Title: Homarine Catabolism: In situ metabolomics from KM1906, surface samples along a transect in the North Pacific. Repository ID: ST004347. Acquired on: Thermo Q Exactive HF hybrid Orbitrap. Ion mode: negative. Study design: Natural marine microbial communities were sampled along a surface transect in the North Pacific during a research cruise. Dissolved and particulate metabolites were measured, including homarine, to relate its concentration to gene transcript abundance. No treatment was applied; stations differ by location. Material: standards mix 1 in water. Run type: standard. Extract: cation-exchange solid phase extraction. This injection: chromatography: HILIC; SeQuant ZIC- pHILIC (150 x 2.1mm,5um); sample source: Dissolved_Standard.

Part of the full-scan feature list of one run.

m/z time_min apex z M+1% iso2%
283.630 10.74 6.7e4 - - -
211.912 10.75 2.4e5 - - -
84.008 10.75 2.3e5 - - -
195.939 10.75 8.0e4 - - -
358.881 10.75 6.1e4 - - -
216.036 10.77 1.5e5 - - -
222.915 10.77 1.3e5 - - -
171.139 10.77 7.5e4 - - -
272.076 10.77 6.0e4 - - -
148.051 10.80 9.9e4 - - -
146.965 10.80 7.3e4 - - -
294.058 10.80 5.5e4 - - -
81.045 10.80 4.6e4 - - -
150.937 10.81 6.2e4 - - -
74.993 10.83 5.2e4 - - -
77.968 10.85 1.2e5 - - -
282.009 10.85 1.0e5 - - -
135.035 10.86 8.4e4 - - -
107.024 10.88 6.5e4 - - -
214.033 10.88 4.3e4 - - -
145.051 10.89 2.1e5 - - -
118.040 10.89 1.4e5 - - -
105.045 10.89 1.4e5 - - -
307.103 10.89 8.9e4 - - -
192.036 10.89 8.0e4 - - -
159.066 10.89 7.3e4 - - -
239.040 10.89 5.7e4 - - -
170.043 10.91 1.2e5 - - -
334.049 10.91 8.6e4 - - -
61.036 10.91 8.2e4 - - -
249.970 10.91 6.8e4 - - -
304.017 10.94 2.5e5 - - -
424.059 10.94 9.4e4 - - -
283.103 10.94 7.9e4 - - -
165.040 10.94 4.7e4 - - -
110.071 10.95 9.8e4 - - -
280.042 10.95 8.6e4 - - -
92.024 10.97 1.0e5 - - -
227.037 10.97 9.4e4 - - -
283.630 10.97 7.5e4 - - -
155.059 10.97 6.9e4 - - -
304.026 10.97 6.2e4 - - -
83.024 10.98 2.6e5 - - -
91.029 10.98 2.3e5 - - -
93.045 10.98 1.8e5 - - -
136.051 10.98 1.5e5 - - -
152.043 10.98 1.5e5 - - -
68.013 10.98 1.0e5 - - -
124.009 10.98 8.4e4 - - -
137.035 10.98 7.9e4 - - -
146.097 10.98 6.4e4 - - -
99.008 11.00 7.4e4 - - -
101.060 11.01 2.0e5 - - -
212.132 11.01 1.4e5 - - -
138.019 11.01 8.7e4 - - -
157.011 11.01 6.9e4 - - -
227.058 11.01 5.9e4 - - -
161.045 11.03 9.8e4 - - -
85.028 11.03 9.1e4 - - -
190.989 11.03 6.4e4 - - -
147.029 11.03 4.6e4 - - -
312.064 11.04 6.5e4 - - -
311.106 11.06 9.5e4 - - -
392.033 11.09 1.6e5 - - -
529.177 11.09 1.1e5 - - -
226.049 11.09 8.3e4 - - -
459.124 11.09 7.7e4 - - -
91.021 11.10 2.9e5 - - -
545.224 11.10 1.1e5 - - -
475.170 11.10 1.1e5 - - -
314.065 11.10 7.1e4 - - -
293.176 11.10 5.4e4 - - -
256.096 11.12 2.9e5 - - -
332.084 11.12 1.4e5 - - -
227.036 11.12 1.0e5 - - -
157.086 11.13 5.4e4 - - -
63.961 11.13 5.0e4 - - -
197.022 11.15 2.6e5 - - -
143.556 11.15 2.1e5 - - -
172.967 11.15 1.4e5 - - -
82.040 11.15 7.3e4 - - -
124.070 11.15 5.5e4 - - -
165.019 11.16 2.4e5 - - -
212.240 11.16 9.4e4 - - -
215.083 11.16 6.4e4 - - -
192.988 11.19 1.4e5 - - -
354.066 11.19 6.9e4 - - -
100.039 11.19 6.1e4 - - -
280.042 11.21 5.4e4 - - -
567.205 11.21 4.1e4 - - -
132.056 11.22 2.7e5 - - -
91.029 11.22 2.2e5 - - -
121.029 11.22 2.1e5 - - -
145.051 11.22 1.9e5 - - -
105.045 11.22 1.7e5 - - -
131.035 11.22 1.7e5 - - -
68.013 11.22 1.4e5 - - -
148.051 11.22 1.2e5 - - -
171.067 11.22 1.1e5 - - -
120.056 11.22 1.1e5 - - -
